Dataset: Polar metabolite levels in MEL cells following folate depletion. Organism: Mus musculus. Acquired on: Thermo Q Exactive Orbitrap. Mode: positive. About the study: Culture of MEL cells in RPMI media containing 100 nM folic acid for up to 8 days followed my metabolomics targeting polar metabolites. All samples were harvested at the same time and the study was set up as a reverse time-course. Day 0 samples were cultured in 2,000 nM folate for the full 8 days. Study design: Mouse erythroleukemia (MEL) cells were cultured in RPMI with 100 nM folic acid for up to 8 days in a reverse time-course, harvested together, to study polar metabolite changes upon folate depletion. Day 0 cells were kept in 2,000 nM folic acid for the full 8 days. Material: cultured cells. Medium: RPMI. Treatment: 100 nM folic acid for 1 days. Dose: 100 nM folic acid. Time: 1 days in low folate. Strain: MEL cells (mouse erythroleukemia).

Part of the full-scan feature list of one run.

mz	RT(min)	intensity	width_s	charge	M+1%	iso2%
115.123	0.16	2.0e6	61	-	-	-
74.096	0.34	8.4e6	6	-	-	-
74.096	0.41	7.6e6	7	-	-	-
74.096	0.68	6.1e6	15	-	-	-
74.096	0.81	5.5e6	6	-	-	-
74.096	1.00	4.8e6	27	-	-	-
74.096	1.43	4.2e6	9	-	-	-
74.096	1.48	3.9e6	6	-	-	-
838.557	1.57	3.2e6	7	1	56	-
385.273	1.57	2.8e6	4	1	30	-
339.289	1.57	2.7e6	6	1	27	4
884.542	1.57	2.0e6	6	1	67	-
577.518	1.57	1.4e6	7	1	49	-
866.588	1.57	1.0e6	6	-	-	-
812.542	1.57	9.0e5	10	-	-	-
930.425	1.60	1.7e6	6	1	69	-
836.542	1.60	1.7e6	9	1	51	-
810.528	1.60	1.6e6	7	1	55	-
902.574	1.60	1.4e6	7	1	58	-
904.589	1.60	1.3e6	9	1	45	-
784.512	1.60	1.0e6	10	1	52	-
834.529	1.60	1.0e6	7	1	62	-
808.511	1.60	8.7e5	7	-	-	-
627.533	1.60	8.7e5	7	-	-	-
625.518	1.60	8.7e5	6	1	54	-
81.393	1.60	8.1e5	7	-	-	-
81.394	1.62	3.4e6	6	-	-	-
87.399	1.62	2.7e6	4	-	-	-
902.393	1.62	1.7e6	9	1	68	-
856.583	1.62	1.2e6	11	1	74	-
885.366	1.62	1.1e6	9	1	63	-
750.539	1.62	1.0e6	13	1	51	-
760.510	1.62	9.5e5	16	-	-	-
808.583	1.65	1.8e7	13	1	59	-
806.568	1.65	1.2e7	13	1	51	-
832.584	1.65	1.0e7	13	1	60	-
436.341	1.65	9.0e6	9	1	26	4
834.599	1.65	8.7e6	11	1	50	27
768.588	1.65	5.6e6	14	1	48	-
766.536	1.65	5.1e6	13	1	45	-
740.522	1.65	3.6e6	14	1	48	-
792.588	1.65	3.3e6	10	1	45	-
804.552	1.65	3.0e6	11	1	52	-
764.519	1.65	2.7e6	11	1	54	-
766.572	1.65	2.3e6	11	1	46	-
830.568	1.65	2.1e6	11	1	52	-
738.505	1.65	1.7e6	13	1	51	-
820.619	1.65	1.4e6	10	1	67	-
84.283	1.65	1.3e6	13	-	-	-
792.551	1.65	1.2e6	11	1	51	-
854.568	1.65	8.7e5	13	1	58	-
798.598	1.65	8.6e5	11	1	52	-
858.598	1.65	8.5e5	10	-	-	-
743.540	1.65	8.1e5	13	-	-	-
391.284	1.65	1.1e7	11	1	27	-
760.583	1.67	1.2e8	16	1	46	12
732.553	1.67	1.1e8	14	1	44	12
758.567	1.67	1.0e8	13	1	45	-
786.599	1.67	8.2e7	16	1	49	16
746.604	1.67	3.1e7	21	1	46	12
784.583	1.67	2.8e7	14	1	52	-
730.537	1.67	2.6e7	13	1	45	-
718.573	1.67	2.2e7	16	1	44	13
744.589	1.67	1.7e7	16	1	51	-
782.568	1.67	1.6e7	13	1	50	-
706.536	1.67	1.4e7	16	1	43	12
756.552	1.67	1.3e7	11	1	46	-
772.619	1.67	1.2e7	16	1	44	25
746.568	1.67	1.2e7	14	1	45	10
810.598	1.67	1.0e7	13	1	42	-
772.583	1.67	9.7e6	14	1	51	29
780.552	1.67	8.2e6	13	1	51	-
770.603	1.67	8.1e6	13	1	37	-
81.394	1.67	5.7e6	11	-	-	-
84.509	1.67	5.4e6	14	-	-	-
744.553	1.67	5.2e6	13	1	49	-
84.285	1.67	5.0e6	10	-	-	-
794.603	1.67	4.7e6	14	1	43	-
812.613	1.67	3.9e6	13	1	41	-
692.557	1.67	3.4e6	16	1	37	-
814.630	1.67	3.4e6	16	1	43	-
754.536	1.67	3.1e6	13	1	56	-
742.573	1.67	2.9e6	13	1	40	-
796.618	1.67	2.6e6	13	1	45	26
84.620	1.67	2.6e6	14	1	10	-
716.558	1.67	2.5e6	16	1	47	-
81.505	1.67	2.4e6	13	-	-	-
778.537	1.67	2.3e6	10	1	50	-
690.542	1.67	2.1e6	14	1	41	-
84.396	1.67	2.1e6	13	-	-	-
790.535	1.67	2.1e6	11	1	39	-
87.511	1.67	1.7e6	14	-	-	-
149.023	1.67	1.7e6	13	-	-	-
702.506	1.67	1.7e6	16	-	-	-
770.567	1.67	1.7e6	17	1	52	-
703.509	1.67	1.4e6	11	-	-	-
818.604	1.67	1.3e6	13	-	-	-
716.521	1.67	1.2e6	20	1	53	-
81.170	1.67	1.2e6	13	-	-	-
802.593	1.67	1.2e6	11	-	-	-
87.175	1.67	1.1e6	13	-	-	-
79.841	1.67	1.0e6	11	-	-	-
794.566	1.67	8.5e5	13	1	57	-
704.521	1.69	2.3e7	14	1	43	-
678.505	1.69	7.2e6	14	1	41	10
718.537	1.69	5.1e6	14	1	41	25
776.579	1.69	3.6e6	13	1	44	18
768.550	1.69	1.9e6	16	1	64	-
676.489	1.69	1.8e6	13	1	38	-
728.521	1.69	1.6e6	13	1	60	-
800.614	1.69	1.4e6	14	1	51	-
742.536	1.69	1.4e6	16	-	-	-
774.561	1.69	1.2e6	10	1	60	-
692.521	1.69	1.1e6	13	-	-	-
748.547	1.69	1.1e6	13	1	52	-
752.519	1.69	9.5e5	10	1	49	-
724.525	1.69	9.4e5	16	1	68	-
837.616	1.69	8.3e5	14	1	76	-
444.308	1.70	1.4e6	12	1	23	2
650.438	1.72	1.5e6	14	1	37	-
690.505	1.72	1.2e6	14	-	-	-
701.557	1.72	9.0e5	17	-	-	-
399.250	1.72	4.2e6	11	1	19	2
676.454	1.74	8.6e5	16	1	42	-
393.285	1.76	4.1e7	11	1	21	2
421.317	1.76	2.2e7	12	1	25	3
376.259	1.76	7.2e6	13	1	21	3
436.399	1.76	5.2e6	18	-	-	-
408.368	1.76	3.9e6	16	1	29	4
391.341	1.76	2.1e6	13	1	21	-
434.383	1.76	1.1e6	12	1	27	-
304.175	1.76	9.7e5	9	-	-	-
462.415	1.76	9.5e5	18	-	-	-
380.336	1.76	9.1e5	16	-	-	-
449.348	1.79	4.6e6	13	1	28	5
703.573	1.79	2.5e6	26	1	31	-
811.665	1.79	9.3e5	27	1	60	-
813.682	1.79	8.4e5	56	-	-	-
437.402	1.79	1.3e6	19	1	19	-
299.161	1.84	9.1e5	8	1	12	-
84.507	1.86	1.1e6	22	-	-	-
228.149	1.86	1.0e6	10	1	16	-
585.270	1.86	8.2e5	13	1	45	-
544.339	1.88	8.2e5	16	1	40	-
522.355	1.91	1.2e7	16	1	29	-
524.371	1.91	6.3e6	17	1	27	5
520.339	1.91	1.2e6	14	1	32	-
480.308	1.91	9.7e5	13	1	30	-
496.339	1.91	2.3e7	16	1	27	5
508.376	1.91	2.5e6	16	1	31	-
510.392	1.91	1.2e6	16	1	26	3
331.204	1.91	8.8e5	10	-	-	-
454.292	1.91	8.5e5	16	-	-	-
480.344	1.91	8.1e5	16	1	27	-
482.360	1.93	7.1e6	16	1	25	4
494.324	1.93	3.8e6	16	1	26	-
288.289	1.93	1.1e6	17	-	-	-
273.253	1.93	1.1e6	25	1	17	-
236.149	1.93	9.9e5	7	-	-	-
217.107	1.96	2.8e6	9	1	11	-
251.185	1.96	1.1e6	8	-	-	-
234.133	1.96	9.2e5	9	-	-	-
113.060	1.96	9.0e5	9	-	-	-
264.180	1.96	8.4e5	7	-	-	-
468.308	1.98	2.2e6	15	1	24	5
272.131	1.98	1.9e6	9	1	14	-
262.164	1.98	9.4e5	8	1	12	-
163.133	1.98	8.3e5	9	-	-	-
230.211	2.00	4.7e6	10	1	15	-
275.269	2.00	2.0e6	10	1	18	-
216.196	2.03	9.2e5	10	-	-	-
308.170	2.05	8.7e5	7	-	-	-
244.190	2.08	4.9e6	9	1	14	-
226.180	2.08	3.1e6	9	1	15	-
180.102	2.08	8.8e5	9	-	-	-
289.248	2.08	4.3e6	7	1	18	1
146.117	2.10	1.1e6	9	-	-	-
388.254	2.10	9.9e5	7	1	16	-
300.289	2.12	3.5e6	22	1	20	-
286.164	2.12	1.4e6	8	1	15	-
193.143	2.12	8.7e5	9	-	-	-
344.227	2.13	1.0e6	7	1	18	-
272.258	2.15	8.2e5	16	1	18	-
300.201	2.17	1.6e6	6	1	12	36
135.101	2.17	1.2e6	7	-	-	-
278.196	2.17	1.0e6	4	1	14	-
239.148	2.20	6.8e6	6	1	10	-
256.175	2.20	3.9e6	4	1	11	3
380.255	2.20	1.1e6	8	1	24	-
284.206	2.20	2.0e6	4	1	11	8
284.196	2.22	1.8e6	10	1	18	-
192.159	2.22	1.3e6	7	-	-	-
239.139	2.22	1.0e6	10	1	15	-
118.086	2.29	3.4e6	36	-	-	-
212.149	2.29	1.3e6	18	-	-	-
240.180	2.32	3.1e6	16	1	11	-
195.123	2.34	1.8e7	16	1	9	1
114.091	2.44	1.9e6	13	1	8	-
111.092	2.46	1.0e6	151	-	-	-
332.331	2.54	2.7e6	46	1	25	3
